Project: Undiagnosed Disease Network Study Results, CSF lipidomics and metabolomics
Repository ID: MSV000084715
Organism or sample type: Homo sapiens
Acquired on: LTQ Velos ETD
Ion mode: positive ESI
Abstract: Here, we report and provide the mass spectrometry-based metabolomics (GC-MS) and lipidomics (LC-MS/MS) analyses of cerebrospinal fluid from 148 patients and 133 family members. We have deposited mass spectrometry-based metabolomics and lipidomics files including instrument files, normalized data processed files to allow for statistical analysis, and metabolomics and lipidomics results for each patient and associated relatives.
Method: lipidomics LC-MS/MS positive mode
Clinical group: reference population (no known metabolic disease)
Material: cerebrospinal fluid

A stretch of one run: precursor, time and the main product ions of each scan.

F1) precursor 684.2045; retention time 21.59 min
(149.0455,0.283)
(221.0853,0.458)
(225.0439,0.274)
(281.0523,0.182)
(285.0109,0.193)
(341.0192,1.000)
(355.0714,0.663)
(359.0301,0.792)
(400.9861,0.161)
(429.0905,0.412)

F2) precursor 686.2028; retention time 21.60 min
(149.0455,0.530)
(221.0852,0.696)
(341.0188,1.000)
(342.0197,0.543)
(343.0170,0.992)
(355.0710,0.542)
(357.0692,0.774)
(359.0299,0.676)
(361.0277,0.821)
(431.0887,0.568)

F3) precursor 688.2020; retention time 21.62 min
(149.0453,0.477)
(221.0853,0.469)
(342.0194,0.454)
(343.0165,1.000)
(344.0174,0.475)
(345.0143,0.539)
(357.0692,0.843)
(361.0275,0.910)
(362.0272,0.412)
(431.0885,0.495)

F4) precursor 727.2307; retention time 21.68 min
(580.7130,0.091)
(601.6349,0.088)
(602.6110,1.000)
(603.6470,0.217)
(666.3818,0.042)
(683.5104,0.117)
(698.5117,0.043)
(708.6547,0.042)
(709.5076,0.075)
(710.5615,0.178)

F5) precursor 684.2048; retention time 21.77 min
(149.0456,0.281)
(221.0854,0.464)
(225.0441,0.313)
(281.0526,0.192)
(285.0110,0.191)
(341.0193,1.000)
(355.0716,0.678)
(359.0304,0.817)
(400.9863,0.163)
(429.0907,0.401)

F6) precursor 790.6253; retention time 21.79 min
(184.0475,1.000)
(185.0333,0.252)
(186.0383,0.080)
(790.6179,0.112)

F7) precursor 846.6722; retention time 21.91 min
(504.3163,0.319)
(506.4075,0.162)
(661.6402,0.116)
(705.5130,0.128)
(787.6101,0.505)
(788.7333,1.000)
(797.3536,0.163)
(810.6843,0.208)
(811.7192,0.094)
(846.6758,0.686)

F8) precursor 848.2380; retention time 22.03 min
(207.0260,0.062)
(237.0433,1.000)
(311.0685,0.161)
(355.0566,0.131)
(371.0770,0.175)
(385.0542,0.063)
(429.0610,0.115)
(445.1064,0.155)
(459.0869,0.068)
(533.0626,0.051)

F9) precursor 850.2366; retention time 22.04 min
(162.9563,0.062)
(184.0738,0.026)
(223.0647,0.036)
(237.0803,1.000)
(238.0810,0.250)
(239.0769,0.217)
(311.0991,0.041)
(355.0712,0.038)
(357.0702,0.025)
(790.5527,0.024)

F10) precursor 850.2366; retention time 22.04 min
(237.0421,0.984)
(238.0341,0.354)
(239.0338,0.305)
(311.0897,0.102)
(371.0985,0.120)
(373.0337,0.105)
(445.0737,0.111)
(447.1666,0.120)
(790.5601,1.000)
(791.5697,0.471)

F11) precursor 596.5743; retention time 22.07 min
(186.1618,0.648)
(421.9626,1.000)
(471.6758,0.733)
(502.0996,0.753)

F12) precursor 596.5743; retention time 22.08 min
(406.2016,0.175)
(425.2834,0.118)
(467.2934,0.117)
(474.5139,0.166)
(523.4481,0.280)
(536.3223,0.503)
(538.3628,0.239)
(577.5709,0.423)
(578.5221,0.842)
(579.5153,1.000)

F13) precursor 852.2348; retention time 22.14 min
(149.0454,0.036)
(184.0739,0.045)
(223.0667,0.046)
(237.0804,1.000)
(238.0810,0.413)
(239.0770,0.583)
(240.0781,0.111)
(241.0749,0.039)
(313.0959,0.049)
(357.0679,0.051)

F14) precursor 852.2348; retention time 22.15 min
(237.0747,1.000)
(238.0505,0.544)
(239.0686,0.744)
(240.0282,0.147)
(313.1523,0.169)
(355.0100,0.119)
(357.0665,0.219)
(373.1474,0.183)
(792.5834,0.341)
(793.6690,0.474)

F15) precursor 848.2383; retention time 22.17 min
(207.0411,0.057)
(237.0590,1.000)
(311.1065,0.191)
(355.0983,0.183)
(371.1120,0.170)
(385.1525,0.071)
(429.1096,0.056)
(459.1723,0.061)
(503.1338,0.073)
(788.7560,0.042)

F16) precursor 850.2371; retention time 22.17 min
(163.0610,0.028)
(223.0655,0.043)
(237.0804,1.000)
(238.0810,0.248)
(239.0770,0.229)
(281.0523,0.029)
(311.0984,0.042)
(355.0709,0.062)
(356.0721,0.028)
(357.0679,0.037)

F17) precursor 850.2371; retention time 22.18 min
(237.0768,1.000)
(238.0953,0.280)
(239.0634,0.257)
(311.1358,0.158)
(355.1669,0.078)
(357.1789,0.081)
(371.1216,0.111)
(373.1625,0.072)
(790.6714,0.267)
(791.6685,0.098)

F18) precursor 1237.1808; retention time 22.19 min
(1101.1777,0.181)
(1115.2463,0.296)
(1130.5930,0.194)
(1131.3770,0.411)
(1188.5079,0.134)
(1189.2289,1.000)
(1203.1456,0.435)
(1205.2085,0.274)
(1219.8464,0.075)
(1221.1677,0.679)

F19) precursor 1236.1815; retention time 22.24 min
(1100.0776,0.256)
(1113.4843,0.049)
(1114.2384,0.174)
(1129.5179,0.143)
(1130.2205,0.288)
(1188.0365,1.000)
(1202.0081,0.333)
(1204.1466,0.232)
(1219.3359,0.108)
(1220.2239,0.515)

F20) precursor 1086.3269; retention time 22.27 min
(281.1331,0.179)
(355.0906,0.546)
(371.1823,0.145)
(429.1173,1.000)
(503.1123,0.314)
(685.6019,0.209)
(1026.5403,0.208)
(1036.7789,0.783)
(1037.4548,0.673)
(1051.4197,0.427)

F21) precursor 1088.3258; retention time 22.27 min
(429.4561,0.146)
(431.3649,0.237)
(504.5888,0.152)
(578.2089,0.126)
(743.8435,0.161)
(833.8495,0.170)
(1023.4313,0.158)
(1039.0734,1.000)
(1053.3986,0.273)
(1070.7881,0.180)

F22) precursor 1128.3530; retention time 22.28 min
(505.2369,1.000)
(542.8807,0.236)
(730.6120,0.347)
(745.8243,0.229)
(843.7001,0.255)
(963.6094,0.285)
(1007.5587,0.332)
(1041.4465,0.301)
(1069.1144,0.268)
(1111.3254,0.459)

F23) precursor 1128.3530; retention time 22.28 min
(755.6279,1.000)
(807.8533,0.981)
(850.6284,0.830)
(895.7383,0.897)
(899.7218,0.756)
(958.3829,0.903)
(978.9638,0.868)
(1033.2770,0.605)
(1068.2460,0.636)
(1092.8132,0.899)

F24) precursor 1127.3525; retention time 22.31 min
(513.2009,0.886)
(521.2676,0.570)
(779.1243,0.757)
(1011.3838,0.492)
(1039.1260,0.672)
(1042.3763,0.491)
(1074.7131,1.000)
(1084.9288,0.668)
(1105.2935,0.562)
(1109.7766,0.523)

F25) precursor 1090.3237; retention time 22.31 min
(356.0156,0.527)
(586.8138,0.409)
(929.0250,0.484)
(1029.9241,0.552)
(1030.6862,0.314)
(1031.4315,0.408)
(1040.7817,0.536)
(1041.5217,1.000)
(1057.1384,0.776)
(1073.2605,0.769)

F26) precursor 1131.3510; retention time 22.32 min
(530.2921,0.471)
(785.0469,0.570)
(792.7825,0.474)
(810.9097,0.921)
(909.2672,0.817)
(1046.6233,1.000)
(1068.1942,0.893)
(1074.6106,0.625)
(1100.2590,0.937)
(1113.0292,0.673)

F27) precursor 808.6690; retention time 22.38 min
(146.9814,0.111)
(184.0741,1.000)
(185.0776,0.274)
(186.0788,0.194)
(262.2548,0.102)
(380.1232,0.046)
(624.5725,0.069)
(625.5754,0.514)
(749.5632,0.174)
(790.4670,0.050)

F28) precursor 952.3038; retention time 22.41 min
(237.0785,0.128)
(607.2179,0.025)
(681.2219,0.043)
(902.3974,0.117)
(903.3448,1.000)

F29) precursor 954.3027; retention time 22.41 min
(237.1006,0.110)
(238.1375,0.034)
(239.1170,0.026)
(683.2903,0.031)
(903.6898,0.070)
(904.6478,0.431)
(905.3938,1.000)

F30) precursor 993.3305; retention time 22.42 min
(771.2272,0.034)
(817.1205,0.072)
(827.9116,0.036)
(829.7383,0.038)
(831.1678,0.258)
(905.0799,1.000)
(907.4484,0.040)
(933.6744,0.039)
(975.7707,0.137)
(976.7964,0.085)

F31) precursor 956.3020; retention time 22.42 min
(163.0612,0.040)
(223.0649,0.051)
(237.0805,1.000)
(238.0810,0.421)
(239.0771,0.487)
(240.0786,0.094)
(241.0742,0.026)
(311.0976,0.042)
(312.0992,0.026)
(313.0972,0.032)

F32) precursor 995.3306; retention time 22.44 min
(529.6806,0.050)
(771.7207,0.043)
(831.7675,0.067)
(833.2637,0.182)
(834.1899,0.041)
(835.7357,0.041)
(906.5524,0.292)
(907.2396,1.000)
(958.7194,0.041)
(977.8483,0.043)

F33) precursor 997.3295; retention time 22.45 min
(490.3840,0.140)
(627.2490,0.078)
(833.7855,0.108)
(847.7122,0.130)
(907.3173,0.204)
(908.2501,0.184)
(909.1030,1.000)
(909.7811,0.104)
(921.7878,0.082)
(979.5191,0.091)

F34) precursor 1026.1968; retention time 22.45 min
(149.0456,0.693)
(221.0854,0.479)
(400.9864,0.259)
(460.9535,0.319)
(534.9726,0.361)
(594.9399,0.511)
(654.9069,0.304)
(668.9593,0.196)
(728.9258,1.000)
(742.9787,0.260)

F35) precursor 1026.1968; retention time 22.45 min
(772.6015,0.029)
(905.1512,0.150)
(993.1943,1.000)
(993.8571,0.034)
(1009.1788,0.248)

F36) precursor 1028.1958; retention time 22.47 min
(149.0456,0.896)
(221.0853,0.543)
(536.9709,0.253)
(595.9415,0.243)
(596.9382,0.349)
(656.9077,0.249)
(728.9279,0.250)
(729.9269,0.474)
(730.9249,1.000)
(744.9763,0.252)

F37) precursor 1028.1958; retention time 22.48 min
(906.1588,0.032)
(907.1171,0.115)
(993.6553,0.030)
(995.0333,1.000)
(995.7217,0.032)
(1010.4241,0.068)
(1011.2166,0.218)

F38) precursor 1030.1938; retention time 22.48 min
(147.0668,0.229)
(149.0454,1.000)
(221.0855,0.510)
(536.9708,0.292)
(596.9387,0.379)
(598.9354,0.260)
(656.9058,0.239)
(730.9244,0.663)
(731.9269,0.639)
(732.9227,0.761)

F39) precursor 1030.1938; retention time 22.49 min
(908.1866,0.055)
(909.1669,0.115)
(996.2947,0.381)
(997.2334,1.000)
(1012.2294,0.144)
(1013.2097,0.303)

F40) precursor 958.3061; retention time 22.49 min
(237.0555,0.052)
(238.0650,0.031)
(239.1413,0.055)
(906.8009,0.020)
(908.3171,0.544)
(909.3617,1.000)

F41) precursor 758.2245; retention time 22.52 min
(149.0457,0.609)
(221.0856,0.511)
(225.0442,0.296)
(281.0527,1.000)
(299.0633,0.725)
(341.0196,0.693)
(355.0719,0.477)
(359.0306,0.548)
(415.0392,0.568)
(429.0909,0.191)

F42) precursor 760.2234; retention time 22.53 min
(149.0457,0.869)
(221.0855,0.576)
(281.0526,1.000)
(282.0531,0.408)
(283.0498,0.436)
(299.0632,0.698)
(341.0194,0.585)
(343.0174,0.415)
(359.0305,0.451)
(417.0369,0.472)

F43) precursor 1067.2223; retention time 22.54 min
(771.6774,0.821)
(775.8221,0.431)
(785.6312,0.601)
(811.6055,0.391)
(839.5665,0.551)
(858.7048,0.510)
(918.5684,0.526)
(983.7104,0.464)
(1033.1628,0.466)
(1050.1141,1.000)

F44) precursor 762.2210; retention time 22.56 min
(149.0455,1.000)
(221.0853,0.530)
(281.0525,0.887)
(282.0529,0.595)
(283.0497,0.736)
(299.0629,0.595)
(301.0604,0.618)
(343.0172,0.609)
(361.0277,0.472)
(417.0363,0.513)

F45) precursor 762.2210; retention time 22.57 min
(281.0452,0.636)
(282.0638,0.518)
(283.0414,0.802)
(430.1251,0.299)
(431.1033,0.549)
(432.1063,0.413)
(504.1476,0.423)
(505.1327,1.000)
(506.1177,0.968)
(507.1111,0.637)

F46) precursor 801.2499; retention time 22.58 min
(184.2181,1.000)
(479.2950,0.121)
(663.9202,0.139)
(676.8047,0.121)
(732.6606,0.156)
(741.7292,0.374)
(744.7968,0.158)
(768.8730,0.249)
(782.8142,0.270)
(783.9341,0.132)

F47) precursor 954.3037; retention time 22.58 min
(149.0455,0.022)
(163.0610,0.042)
(223.0646,0.052)
(237.0805,1.000)
(238.0810,0.243)
(239.0771,0.190)
(311.0995,0.055)

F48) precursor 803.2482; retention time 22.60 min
(184.0817,0.409)
(357.1718,0.115)
(661.7139,0.165)
(662.6652,0.066)
(679.6346,0.050)
(680.6640,0.050)
(759.7259,1.000)
(760.6308,0.480)
(785.8059,0.145)
(794.0528,0.082)

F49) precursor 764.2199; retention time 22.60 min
(149.0455,1.000)
(151.0422,0.764)
(223.0817,0.516)
(283.0498,0.977)
(301.0603,0.812)
(343.0175,0.730)
(344.0172,0.511)
(345.0138,0.508)
(361.0286,0.528)
(419.0350,0.559)

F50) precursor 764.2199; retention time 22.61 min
(283.0612,0.824)
(284.0593,0.469)
(285.0103,0.389)
(431.1313,0.346)
(433.1044,0.575)
(505.2054,0.409)
(506.2139,0.451)
(507.1594,1.000)
(508.1351,0.566)
(509.1147,0.576)

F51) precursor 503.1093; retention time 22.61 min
(147.0663,0.264)
(149.0455,1.000)
(221.0853,0.254)
(281.0523,0.900)
(299.0628,0.665)
(326.9670,0.249)
(341.0194,0.202)
(344.9777,0.349)
(359.0301,0.178)
(415.0385,0.501)

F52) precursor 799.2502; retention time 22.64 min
(184.0986,1.000)
(547.3666,0.045)
(563.3447,0.022)
(616.6443,0.029)
(626.5903,0.021)
(682.7656,0.021)
(739.5848,0.041)
(768.0309,0.025)
(781.7532,0.205)

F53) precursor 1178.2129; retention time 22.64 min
(953.2060,0.070)
(1039.0562,0.061)
(1041.2731,0.451)
(1055.3132,0.070)
(1071.3647,0.127)
(1129.2158,0.725)
(1142.6700,0.089)
(1143.3268,1.000)
(1145.1614,0.132)
(1160.9747,0.171)

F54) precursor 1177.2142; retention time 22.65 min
(952.0793,0.062)
(966.1105,0.122)
(1039.9354,0.284)
(1053.2872,0.053)
(1054.1780,0.078)
(1127.1938,0.065)
(1128.2351,0.566)
(1142.1333,1.000)
(1144.2079,0.206)
(1160.2445,0.191)

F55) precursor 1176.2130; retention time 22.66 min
(951.0573,0.078)
(965.2610,0.104)
(1039.1929,0.538)
(1053.2925,0.169)
(1069.2692,0.111)
(1127.1830,0.757)
(1141.2605,1.000)
(1143.3561,0.182)
(1157.9218,0.084)
(1159.3213,0.191)

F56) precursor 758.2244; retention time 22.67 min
(149.0454,0.636)
(221.0852,0.527)
(225.0438,0.300)
(281.0522,1.000)
(299.0628,0.771)
(341.0190,0.714)
(355.0712,0.486)
(359.0301,0.567)
(415.0384,0.604)
(429.0899,0.175)

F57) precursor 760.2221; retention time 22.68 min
(149.0453,0.931)
(221.0852,0.637)
(281.0520,1.000)
(282.0528,0.391)
(283.0497,0.380)
(299.0629,0.734)
(341.0191,0.642)
(355.0710,0.404)
(359.0305,0.390)
(415.0384,0.418)

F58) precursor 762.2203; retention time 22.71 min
(149.0455,1.000)
(221.0854,0.543)
(281.0524,0.780)
(282.0526,0.556)
(283.0497,0.802)
(299.0631,0.580)
(301.0606,0.645)
(343.0171,0.664)
(361.0276,0.519)
(417.0367,0.549)

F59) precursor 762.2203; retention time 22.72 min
(280.9984,0.747)
(282.0247,0.488)
(283.0090,0.885)
(284.0291,0.391)
(431.0637,0.562)
(432.1238,0.334)
(504.1641,0.394)
(505.0905,1.000)
(506.0957,0.857)
(507.1078,0.901)

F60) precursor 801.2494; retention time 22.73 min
(184.0649,1.000)
(185.1165,0.161)
(186.2167,0.041)
(297.2061,0.023)
(483.4462,0.024)
(716.2735,0.030)
(741.1594,0.048)
(782.7520,0.140)
(783.8962,0.091)
(792.6428,0.046)

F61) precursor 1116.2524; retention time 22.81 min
(355.1632,0.127)
(356.0434,0.123)
(429.1472,0.140)
(503.0785,0.134)
(504.1315,0.153)
(630.6904,0.219)
(994.3133,0.151)
(1022.2901,0.144)
(1067.7117,0.205)
(1068.4287,1.000)

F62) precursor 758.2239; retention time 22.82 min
(149.0456,0.606)
(221.0853,0.519)
(225.0440,0.296)
(281.0524,1.000)
(299.0630,0.730)
(341.0192,0.728)
(355.0715,0.499)
(359.0303,0.594)
(415.0386,0.601)
(429.0907,0.197)

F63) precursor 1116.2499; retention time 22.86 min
(237.1039,0.114)
(355.1439,0.134)
(429.1380,0.162)
(503.1104,0.115)
(577.2432,0.067)
(1021.0405,0.090)
(1030.9763,0.130)
(1066.6923,0.280)
(1067.3839,1.000)
(1099.1914,0.128)

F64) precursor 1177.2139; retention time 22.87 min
(555.2043,0.237)
(775.5700,0.289)
(952.2994,0.352)
(1028.0295,0.404)
(1093.7450,0.629)
(1112.2252,0.277)
(1121.0797,0.361)
(1129.1233,1.000)
(1143.4343,0.642)
(1161.3091,0.994)

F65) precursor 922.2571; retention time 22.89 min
(237.0584,1.000)
(311.1126,0.156)
(355.0753,0.107)
(371.1200,0.128)
(385.1673,0.065)
(429.1080,0.097)
(445.1147,0.119)
(459.1528,0.065)
(519.1164,0.060)
(607.2178,0.070)

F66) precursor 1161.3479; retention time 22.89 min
(355.1568,0.257)
(356.1647,0.120)
(429.1224,0.278)
(431.0732,0.093)
(445.1614,0.122)
(502.9487,0.110)
(1111.5146,0.091)
(1112.3785,0.166)
(1113.2620,1.000)
(1127.4615,0.237)

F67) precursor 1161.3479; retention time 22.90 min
(355.1272,0.218)
(356.0521,0.169)
(429.2261,0.156)
(430.0955,0.054)
(503.2130,0.240)
(504.0748,0.080)
(1106.9327,0.096)
(1112.1765,1.000)
(1115.7374,0.058)
(1126.2225,0.191)

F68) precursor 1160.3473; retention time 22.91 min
(281.0956,0.127)
(341.1652,0.178)
(355.1371,0.358)
(371.0594,0.122)
(429.1790,0.506)
(503.2002,0.147)
(1102.4886,0.140)
(1110.2654,0.179)
(1111.3250,1.000)
(1125.3673,0.284)

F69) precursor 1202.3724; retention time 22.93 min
(564.0023,0.799)
(777.6081,0.722)
(836.0867,0.368)
(984.6124,0.750)
(1053.2939,1.000)
(1143.7455,0.542)
(1154.0264,0.527)
(1156.9537,0.403)
(1165.6024,0.716)
(1184.6732,0.941)

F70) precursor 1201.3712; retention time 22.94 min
(835.9091,1.000)
(836.7719,0.228)
(837.8760,0.383)
(863.5541,0.228)
(1097.9139,0.251)
(1143.1816,0.370)
(1146.0302,0.222)
(1178.1462,0.181)
(1184.1125,0.259)
(1184.7972,0.237)

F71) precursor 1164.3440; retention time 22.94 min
(355.1785,0.235)
(430.1497,0.341)
(433.1708,0.186)
(1079.5760,0.321)
(1104.7920,0.278)
(1105.9114,0.229)
(1113.6166,0.224)
(1114.7678,0.469)
(1115.4449,1.000)
(1129.2787,0.323)

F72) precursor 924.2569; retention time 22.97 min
(149.0456,0.021)
(163.0615,0.024)
(207.0689,0.022)
(223.0645,0.044)
(237.0804,1.000)
(238.0810,0.239)
(239.0770,0.180)
(311.0994,0.047)
(355.0713,0.037)
(359.0310,0.023)

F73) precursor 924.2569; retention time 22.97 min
(237.0928,1.000)
(238.0643,0.303)
(239.0463,0.258)
(311.0853,0.121)
(312.1549,0.082)
(355.1916,0.083)
(357.0725,0.083)
(371.1967,0.104)
(445.0889,0.083)
(891.2588,0.087)

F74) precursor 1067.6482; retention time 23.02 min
(731.2715,0.022)
(787.3336,0.178)
(843.3970,0.853)
(899.4594,0.982)
(955.5219,1.000)
(1011.5856,0.172)

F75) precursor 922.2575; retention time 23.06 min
(237.0633,1.000)
(311.0856,0.139)
(355.0671,0.140)
(371.0835,0.142)
(385.2078,0.076)
(429.0737,0.115)
(445.0516,0.085)
(459.2104,0.064)
(836.7704,0.246)
(837.8117,0.056)

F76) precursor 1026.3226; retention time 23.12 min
(237.2418,0.129)
(238.1833,0.041)
(311.2222,0.020)
(682.2933,0.028)
(755.2986,0.025)
(756.3330,0.058)
(977.5777,0.224)
(978.4732,1.000)
(979.1231,0.300)

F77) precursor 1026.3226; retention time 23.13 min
(237.2500,0.124)
(311.2325,0.022)
(681.2267,0.028)
(755.2334,0.057)
(756.3347,0.026)
(976.9359,0.232)
(977.8305,1.000)

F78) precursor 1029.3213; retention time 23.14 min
(163.0612,0.038)
(207.0699,0.039)
(223.0647,0.076)
(225.0462,0.022)
(237.0804,1.000)
(238.0811,0.360)
(239.0771,0.240)
(240.0779,0.037)
(311.0994,0.055)
(312.1000,0.030)

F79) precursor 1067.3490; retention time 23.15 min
(535.9797,0.030)
(759.6260,0.041)
(787.6504,0.108)
(810.7629,0.041)
(955.9153,0.048)
(956.8663,0.370)
(1011.9067,0.100)
(1012.7275,1.000)
(1013.3938,0.038)
(1050.2029,0.037)

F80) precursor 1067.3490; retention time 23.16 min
(373.2280,0.020)
(771.6188,0.025)
(825.5795,0.025)
(955.5930,0.066)
(1011.6645,1.000)

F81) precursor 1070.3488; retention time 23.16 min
(479.2059,0.172)
(759.8165,0.170)
(785.4464,0.224)
(788.3652,0.395)
(836.7326,0.133)
(898.7034,0.155)
(985.5514,0.179)
(1010.5211,0.360)
(1014.6371,1.000)
(1034.8032,0.137)

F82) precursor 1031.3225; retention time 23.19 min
(163.0612,0.041)
(223.0648,0.070)
(224.0650,0.032)
(237.0804,1.000)
(238.0809,0.448)
(239.0770,0.476)
(240.0777,0.095)
(241.0739,0.036)
(311.1002,0.041)
(313.0963,0.032)

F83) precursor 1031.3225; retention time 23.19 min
(237.0904,0.044)
(238.0603,0.030)
(239.0737,0.030)
(979.7375,0.025)
(981.2867,1.000)
(982.2809,0.543)

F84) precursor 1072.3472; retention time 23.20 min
(727.4896,0.324)
(729.8397,0.480)
(815.6278,0.313)
(824.7739,0.320)
(888.5015,0.381)
(1029.6851,0.478)
(1038.3507,0.307)
(1039.7177,0.376)
(1054.2975,0.301)
(1055.0181,1.000)

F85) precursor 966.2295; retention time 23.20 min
(147.0663,0.221)
(149.0455,0.825)
(221.0854,0.716)
(225.0439,0.284)
(239.0962,0.238)
(281.0525,0.222)
(460.9533,0.362)
(534.9724,0.505)
(594.9399,0.614)
(668.9582,1.000)

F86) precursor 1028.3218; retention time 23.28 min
(163.0608,0.034)
(207.0687,0.039)
(223.0648,0.062)
(237.0803,1.000)
(238.0808,0.239)
(239.0767,0.147)
(311.0994,0.058)

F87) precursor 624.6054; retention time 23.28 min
(137.1013,0.244)
(265.2738,0.186)
(386.4358,0.218)
(434.3185,0.198)
(479.3601,0.206)
(494.4090,0.318)
(566.3881,0.207)
(568.3016,0.370)
(605.9267,0.267)
(606.7037,1.000)

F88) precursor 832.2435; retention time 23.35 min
(149.0456,0.290)
(221.0854,0.452)
(225.0440,0.154)
(281.0525,0.440)
(285.0110,0.200)
(299.0631,0.322)
(341.0193,0.234)
(355.0715,1.000)
(359.0302,0.195)
(415.0388,0.239)

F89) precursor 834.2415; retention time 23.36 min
(149.0455,0.567)
(221.0853,0.636)
(225.0440,0.251)
(281.0525,0.523)
(285.0108,0.271)
(299.0629,0.406)
(355.0714,1.000)
(356.0720,0.522)
(357.0692,0.721)
(417.0368,0.217)

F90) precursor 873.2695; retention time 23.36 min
(506.2869,0.923)
(634.6095,0.667)
(641.6489,0.546)
(654.6233,0.601)
(714.4615,0.516)
(813.7490,0.693)
(814.7975,0.716)
(815.6251,0.695)
(836.9078,0.601)
(856.8210,1.000)

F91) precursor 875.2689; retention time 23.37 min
(311.3741,0.384)
(692.8870,0.536)
(713.0426,0.355)
(737.2542,0.559)
(744.4099,0.389)
(787.6230,0.446)
(815.7002,1.000)
(816.8821,0.388)
(856.8903,0.440)
(858.0336,0.478)

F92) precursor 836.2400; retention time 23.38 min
(149.0456,0.489)
(221.0854,0.573)
(281.0526,0.370)
(282.0523,0.281)
(283.0497,0.399)
(299.0631,0.283)
(355.0717,0.580)
(356.0717,0.520)
(357.0692,1.000)
(358.0694,0.343)

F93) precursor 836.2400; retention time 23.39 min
(281.0158,0.142)
(283.0044,0.165)
(355.0807,0.518)
(356.1006,0.509)
(357.0523,1.000)
(358.0552,0.364)
(359.0480,0.331)
(431.0620,0.142)
(505.1276,0.194)
(819.0395,0.210)

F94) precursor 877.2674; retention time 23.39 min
(541.1075,0.583)
(663.5995,0.253)
(707.4334,0.277)
(734.3132,0.305)
(816.7469,0.355)
(817.5853,1.000)
(818.8087,0.679)
(819.7244,0.274)
(847.7642,0.387)
(859.7668,0.557)

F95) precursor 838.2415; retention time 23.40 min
(283.0989,0.172)
(355.0998,0.270)
(356.1205,0.383)
(357.1045,1.000)
(358.1003,0.700)
(359.0645,0.709)
(360.1050,0.209)
(507.1752,0.197)
(778.7297,0.541)
(821.1171,0.197)

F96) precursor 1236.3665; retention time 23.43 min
(355.0583,0.251)
(429.0109,0.210)
(430.0983,0.167)
(431.1007,0.173)
(503.1429,0.320)
(505.1762,0.180)
(1185.3037,0.177)
(1186.6307,0.725)
(1187.4215,1.000)
(1201.2498,0.219)

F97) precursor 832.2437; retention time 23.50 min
(149.0455,0.299)
(221.0852,0.480)
(225.0439,0.179)
(281.0524,0.436)
(285.0110,0.199)
(299.0629,0.331)
(341.0193,0.223)
(355.0714,1.000)
(359.0298,0.179)
(415.0388,0.214)

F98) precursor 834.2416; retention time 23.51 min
(149.0455,0.502)
(184.0739,0.315)
(221.0853,0.729)
(225.0443,0.256)
(281.0524,0.506)
(299.0628,0.376)
(341.0192,0.276)
(355.0712,1.000)
(356.0720,0.426)
(357.0688,0.726)

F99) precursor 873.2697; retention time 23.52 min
(553.1341,0.232)
(634.5969,0.205)
(788.5710,0.215)
(796.7966,1.000)
(797.5990,0.216)
(813.6649,0.701)
(814.9588,0.462)
(829.1252,0.166)
(837.7556,0.168)
(854.7629,0.493)

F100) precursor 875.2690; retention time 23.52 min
(486.4809,0.293)
(579.3542,0.388)
(759.5718,1.000)
(790.6047,0.277)
(798.9445,0.482)
(815.2641,0.271)
(816.7438,0.313)
(839.1816,0.261)
(840.6985,0.561)
(858.5989,0.567)

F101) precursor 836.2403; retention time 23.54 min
(280.9991,0.123)
(283.0507,0.147)
(355.0952,0.477)
(356.0741,0.412)
(357.0788,1.000)
(358.1359,0.366)
(359.0741,0.321)
(505.1847,0.187)
(776.7123,0.242)
(819.2628,0.192)

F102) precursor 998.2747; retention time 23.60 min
(237.0657,1.000)
(238.0765,0.281)
(239.0803,0.193)
(311.1200,0.137)
(341.1036,0.063)
(355.1125,0.108)
(371.1891,0.098)
(429.1211,0.102)
(431.1993,0.072)
(965.4847,0.071)

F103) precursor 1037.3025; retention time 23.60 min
(402.2543,0.159)
(403.3098,0.055)
(727.6062,0.086)
(728.6713,0.122)
(731.4801,0.078)
(755.6130,0.429)
(756.5984,1.000)
(757.5223,0.235)
(1003.8212,0.048)
(1020.9753,0.061)

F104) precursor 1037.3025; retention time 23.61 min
(402.2300,0.159)
(403.2278,0.026)
(430.3440,0.028)
(727.5219,0.161)
(728.5110,0.062)
(755.5472,1.000)
(756.5514,0.354)
(977.6277,0.020)
(1003.8613,0.021)
(1019.7429,0.073)

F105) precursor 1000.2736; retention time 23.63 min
(149.0453,0.029)
(163.0613,0.028)
(223.0648,0.063)
(237.0802,1.000)
(238.0810,0.384)
(239.0768,0.408)
(240.0781,0.063)
(281.0526,0.029)
(299.0634,0.028)
(311.0986,0.036)

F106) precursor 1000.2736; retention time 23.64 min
(237.0257,1.000)
(238.0685,0.526)
(239.0332,0.487)
(240.1013,0.109)
(311.1035,0.157)
(312.0753,0.110)
(313.1091,0.093)
(355.1046,0.121)
(357.1017,0.125)
(431.1252,0.111)

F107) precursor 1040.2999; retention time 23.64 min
(732.5810,0.321)
(757.6635,0.230)
(758.7601,0.298)
(977.1440,0.654)
(979.8411,0.256)
(986.8051,0.328)
(987.8765,0.222)
(991.3098,1.000)
(1004.8472,0.287)
(1021.7050,0.284)

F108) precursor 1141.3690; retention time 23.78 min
(561.4430,0.424)
(780.6298,0.285)
(797.4806,0.327)
(888.7920,0.406)
(933.4727,0.498)
(979.0382,0.535)
(1056.8705,1.000)
(1079.5039,0.286)
(1102.8352,0.506)
(1123.7528,0.876)

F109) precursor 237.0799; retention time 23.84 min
(109.0977,0.071)
(123.1422,0.067)
(140.1546,0.116)
(152.1706,0.340)
(177.1686,0.181)
(179.0410,0.142)
(191.2050,0.135)
(195.1887,0.195)
(219.2195,1.000)
(220.1987,0.283)

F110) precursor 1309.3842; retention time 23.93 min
(355.1266,0.173)
(429.1252,0.337)
(430.1445,0.158)
(503.1649,0.193)
(504.1874,0.202)
(505.2281,0.277)
(1221.9968,0.139)
(1260.4879,0.372)
(1261.4492,1.000)
(1275.3558,0.212)

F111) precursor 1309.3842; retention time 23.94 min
(341.0505,0.163)
(355.1309,0.246)
(359.1011,0.079)
(429.2142,0.352)
(430.2720,0.067)
(503.0184,0.314)
(1259.0747,0.126)
(1260.2847,1.000)
(1272.3024,0.076)
(1274.3875,0.151)

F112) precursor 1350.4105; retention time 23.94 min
(1103.1375,0.221)
(1201.1556,0.145)
(1250.5435,0.094)
(1262.2555,0.249)
(1266.6208,1.000)
(1302.9156,0.070)
(1312.3923,0.340)
(1316.0167,0.193)

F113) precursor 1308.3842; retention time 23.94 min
(340.9601,0.168)
(355.1155,0.378)
(371.0490,0.121)
(429.0941,0.597)
(503.0087,0.342)
(577.0142,0.273)
(1243.0165,0.216)
(1258.5780,0.646)
(1259.3022,1.000)
(1273.2368,0.282)

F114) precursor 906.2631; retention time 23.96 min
(149.0455,0.432)
(221.0852,0.714)
(225.0438,0.369)
(281.0522,0.488)
(285.0109,0.250)
(299.0629,0.376)
(341.0191,0.766)
(355.0713,1.000)
(359.0301,0.609)
(429.0903,0.305)

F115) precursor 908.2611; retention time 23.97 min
(149.0454,0.686)
(221.0851,0.866)
(225.0436,0.508)
(281.0522,0.579)
(299.0625,0.425)
(341.0189,0.735)
(355.0711,1.000)
(356.0716,0.464)
(357.0689,0.517)
(359.0299,0.594)

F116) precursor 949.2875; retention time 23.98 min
(429.3273,0.201)
(559.5456,0.309)
(693.7207,0.163)
(861.3367,0.300)
(863.8879,1.000)
(866.6713,0.222)
(889.1161,0.289)
(890.8715,0.362)
(931.5476,0.945)
(932.3893,0.157)

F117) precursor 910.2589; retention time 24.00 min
(149.0453,0.754)
(221.0852,1.000)
(225.0441,0.552)
(281.0522,0.506)
(341.0186,0.570)
(343.0170,0.825)
(355.0713,0.748)
(356.0714,0.570)
(357.0689,0.937)
(361.0270,0.688)

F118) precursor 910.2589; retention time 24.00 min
(343.0290,0.192)
(355.0816,0.318)
(356.1011,0.284)
(357.1014,0.472)
(358.0437,0.201)
(429.1112,0.479)
(430.1484,0.541)
(431.1167,1.000)
(432.1236,0.464)
(433.0958,0.394)
